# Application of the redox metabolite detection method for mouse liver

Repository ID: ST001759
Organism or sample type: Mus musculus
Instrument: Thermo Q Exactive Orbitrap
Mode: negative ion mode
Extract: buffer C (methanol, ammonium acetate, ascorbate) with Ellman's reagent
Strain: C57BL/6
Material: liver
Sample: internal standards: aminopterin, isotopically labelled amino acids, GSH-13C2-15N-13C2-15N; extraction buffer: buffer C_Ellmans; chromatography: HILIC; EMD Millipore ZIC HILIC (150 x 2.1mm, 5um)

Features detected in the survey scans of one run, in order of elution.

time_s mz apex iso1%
1131 259.985 2.6e4 -
1131 426.937 2.5e4 -
1133 146.966 1.5e5 -
1133 96.977 5.3e4 -
1133 239.140 3.7e4 -
1133 118.009 3.1e4 -
1133 183.103 2.6e4 -
1140 86.000 2.5e4 -
1145 100.986 3.0e5 -
1145 183.103 2.6e4 -
1146 94.993 3.1e5 -
1146 90.971 1.7e5 -
1146 200.958 5.4e4 -
1146 244.906 4.5e4 -
1146 310.878 4.4e4 -
1148 234.945 5.9e4 -
1148 112.999 2.4e4 -
1149 328.879 9.1e4 -
1149 316.894 4.5e4 -
1149 382.866 3.1e4 -
1151 394.852 7.5e4 -
1151 355.879 3.3e4 -
1152 300.917 3.1e4 -
1152 306.985 1.2e5 -
1152 416.947 6.7e4 -
1152 257.981 6.0e4 -
1152 364.991 3.3e4 -
1152 288.887 3.1e4 -
1154 240.950 3.1e4 -
1154 340.910 2.9e4 -
1154 361.865 2.6e4 -
1155 94.993 2.9e5 -
1155 606.780 3.2e4 -
1155 338.885 2.4e4 -
1155 456.835 2.4e4 -
1157 416.842 4.1e4 -
1157 246.942 2.5e4 -
1157 488.829 2.4e4 -
1158 434.843 7.3e4 -
1158 344.878 1.2e5 -
1158 306.922 7.3e4 -
1158 266.929 6.6e4 -
1158 500.815 4.7e4 -
1158 303.903 3.2e4 -
1158 352.895 2.5e4 -
1160 372.894 5.2e4 -
1160 96.977 4.4e4 -
1160 333.899 3.1e4 -
1160 169.124 3.1e4 -
1160 389.871 2.9e4 -
1160 411.863 2.8e4 -
1160 159.066 2.6e4 -
1160 286.922 2.4e4 -
1160 346.915 2.3e4 -
1161 416.948 5.5e4 15
1161 306.985 1.1e5 10
1161 311.891 8.3e4 -
1161 403.875 2.8e4 -
1161 143.035 2.4e4 -
1163 291.895 9.7e4 -
1163 417.856 7.2e4 -
1163 412.886 4.2e4 -
1163 356.885 3.3e4 -
1163 370.889 2.4e4 -
1164 364.874 1.1e5 -
1164 441.864 2.8e4 -
1166 515.831 2.7e4 -
1166 350.893 3.0e4 -
1167 397.860 9.4e4 -
1167 518.850 2.5e4 -
1169 94.993 3.1e5 -
1169 115.076 2.9e5 -
1169 336.889 3.9e4 -
1169 409.867 3.2e4 -
1169 201.113 2.9e4 -
1169 140.035 2.4e4 -
1170 503.824 4.4e4 -
1170 314.900 3.8e4 -
1170 821.721 3.5e4 -
1172 416.947 5.8e4 -
1172 306.985 7.8e4 -
1172 257.982 7.3e4 -
1172 629.787 4.5e4 -
1172 456.940 4.2e4 -
1172 101.981 3.5e4 -
1173 453.850 9.5e4 -
1175 121.030 2.7e5 -
1175 758.759 5.2e4 -
1175 682.771 4.7e4 -
1175 335.900 3.9e4 -
1175 495.835 2.9e4 -
1175 480.853 2.4e4 -
1176 96.988 6.0e4 -
1176 556.807 5.8e4 -
1176 662.772 4.4e4 -
1176 719.266 3.2e4 -
1176 739.262 3.0e4 63
1176 419.867 2.8e4 -
1176 295.907 2.4e4 -
1178 579.812 6.6e4 -
